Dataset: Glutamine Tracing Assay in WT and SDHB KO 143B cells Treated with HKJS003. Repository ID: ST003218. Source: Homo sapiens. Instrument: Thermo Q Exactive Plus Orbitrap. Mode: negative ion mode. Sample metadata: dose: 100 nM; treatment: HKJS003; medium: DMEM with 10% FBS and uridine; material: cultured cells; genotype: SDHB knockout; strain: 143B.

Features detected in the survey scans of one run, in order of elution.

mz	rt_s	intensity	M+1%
438.915	670	6.8e4	15
294.831	672	1.2e5	-
87.019	672	5.7e4	-
604.071	672	5.3e4	-
251.968	673	5.4e4	-
482.975	675	3.2e5	-
216.853	675	2.0e5	-
252.924	675	6.3e4	-
133.065	675	5.3e4	-
481.978	675	1.3e5	-
369.000	678	1.7e5	7
217.854	678	4.5e4	-
151.039	678	4.4e4	-
185.111	678	4.3e4	-
132.039	679	5.4e4	-
94.003	681	2.6e5	-
117.018	681	1.8e5	-
76.003	681	1.7e5	-
115.014	681	1.2e5	-
104.024	681	1.0e5	-
84.019	681	9.2e4	-
142.050	681	6.5e4	-
207.088	681	6.4e4	-
168.041	681	6.3e4	-
167.057	681	6.3e4	-
125.023	681	6.0e4	-
126.019	681	5.7e4	-
218.068	681	5.4e4	-
218.104	681	5.4e4	-
234.914	681	5.3e4	-
187.073	681	5.2e4	-
219.088	681	4.6e4	-
176.019	681	4.3e4	-
131.082	682	3.0e5	-
376.035	682	2.7e5	-
216.928	682	1.9e5	-
200.173	682	4.8e4	-
343.066	683	1.6e5	-
300.011	685	6.2e4	-
116.042	685	5.1e4	-
220.900	685	4.7e4	-
197.040	685	4.5e4	-
198.917	686	5.3e4	-
199.097	686	5.0e4	-
177.022	686	4.8e4	-
196.910	686	4.5e4	-
146.046	686	4.3e4	-
185.111	688	4.3e4	-
136.961	691	8.2e4	-
99.044	691	5.9e4	-
155.045	691	5.7e4	-
188.093	691	5.3e4	-
172.070	691	4.3e4	-
203.057	692	8.1e4	-
172.051	692	6.7e4	-
115.029	692	4.8e4	-
156.066	692	4.5e4	-
197.083	692	4.4e4	-
422.088	692	7.6e4	17
344.062	694	9.6e4	-
104.024	695	1.2e5	-
74.992	695	1.1e5	-
92.928	695	4.8e4	-
136.039	695	4.3e4	-
338.049	697	1.1e5	-
371.017	697	7.1e4	-
143.915	698	1.4e5	-
401.993	699	9.9e4	-
155.036	699	7.7e4	-
182.047	699	6.6e4	-
97.003	699	6.4e4	-
147.055	699	6.0e4	-
117.045	699	5.9e4	-
84.027	699	5.4e4	-
150.001	699	5.1e4	-
207.088	699	5.1e4	-
187.073	699	4.9e4	-
130.050	699	4.8e4	-
164.065	699	4.7e4	-
370.021	701	3.3e5	-
95.916	701	1.3e5	-
148.062	701	8.1e4	-
408.007	701	7.9e4	35
118.004	701	7.9e4	-
377.033	701	7.3e4	-
94.040	701	6.9e4	-
217.073	701	6.6e4	-
190.062	701	6.6e4	-
167.057	701	5.7e4	-
372.016	701	4.9e4	-
119.035	701	4.9e4	-
407.010	701	9.8e4	-
218.068	702	7.5e4	-
162.030	702	7.2e4	-
143.035	702	6.9e4	-
123.030	702	5.3e4	-
129.018	702	5.3e4	-
85.998	702	5.2e4	-
168.041	702	4.6e4	-
189.041	702	4.5e4	-
135.038	702	4.4e4	-
149.054	704	7.1e4	-
172.070	704	5.7e4	-
151.039	704	5.5e4	-
99.008	704	4.6e4	-
87.039	705	6.3e4	-
112.936	705	5.2e4	-
79.029	705	4.7e4	-
159.893	707	6.9e4	-
213.149	708	5.5e4	-
129.029	708	4.4e4	-
160.892	711	7.3e4	-
116.923	711	4.8e4	-
580.032	713	1.1e5	-
601.011	713	6.6e4	18
316.890	713	5.3e4	-
525.973	713	4.3e4	-
117.020	714	1.5e5	-
155.035	714	8.1e4	-
217.073	714	7.9e4	-
524.975	714	6.0e4	-
92.928	715	6.0e4	-
168.041	715	4.9e4	-
147.055	715	4.7e4	-
521.984	717	9.5e4	52
217.854	717	5.1e4	-
74.992	718	1.4e5	-
350.861	718	1.0e5	-
180.957	718	5.7e4	-
136.949	720	8.0e4	-
274.881	720	6.9e4	-
156.894	720	6.0e4	-
207.088	721	6.8e4	-
164.065	721	6.8e4	-
260.893	721	5.8e4	-
160.070	721	5.1e4	-
200.173	721	5.0e4	-
220.084	721	4.3e4	-
273.884	724	1.7e5	-
176.941	724	6.4e4	-
206.163	724	5.0e4	-
228.932	726	5.5e4	-
224.916	728	8.2e4	-
117.020	730	1.5e5	-
115.029	730	6.3e4	-
107.037	731	7.2e4	-
196.928	731	6.5e4	-
215.093	731	5.2e4	-
79.029	731	5.1e4	-
126.019	731	4.6e4	-
121.032	731	4.5e4	-
122.071	731	4.5e4	-
170.046	733	7.3e4	-
161.913	733	6.7e4	-
94.040	733	5.2e4	-
178.073	733	4.6e4	-
485.200	733	4.6e4	17
172.969	733	4.4e4	-
120.971	733	4.4e4	-
228.089	734	1.6e5	-
149.035	734	9.3e4	-
155.035	734	9.3e4	-
172.051	734	9.1e4	-
218.068	734	8.8e4	-
143.035	734	8.7e4	-
182.046	734	7.9e4	-
207.088	734	7.5e4	-
189.041	734	6.7e4	-
146.046	734	6.4e4	-
215.068	734	5.5e4	-
192.077	734	5.3e4	-
197.082	734	5.2e4	-
271.095	734	5.2e4	-
199.097	734	4.9e4	-
106.043	734	4.8e4	-
108.032	734	4.7e4	-
160.070	734	4.4e4	-
117.020	736	1.6e5	-
115.014	736	8.9e4	-
129.029	736	4.6e4	-
188.094	737	6.9e4	-
220.084	737	5.8e4	-
137.054	737	5.0e4	-
106.036	737	4.4e4	-
230.076	739	6.5e4	-
287.039	739	6.4e4	-
176.935	739	5.9e4	-
98.966	739	5.6e4	-
213.149	739	5.3e4	-
140.071	739	4.6e4	-
319.064	740	8.9e4	-
173.957	740	5.3e4	-
185.090	742	1.7e5	-
219.007	742	4.3e4	-
265.057	743	2.0e5	5
313.186	743	1.4e5	-
115.920	743	9.9e4	-
140.034	743	4.8e4	-
199.097	743	4.7e4	-
187.073	743	4.5e4	-
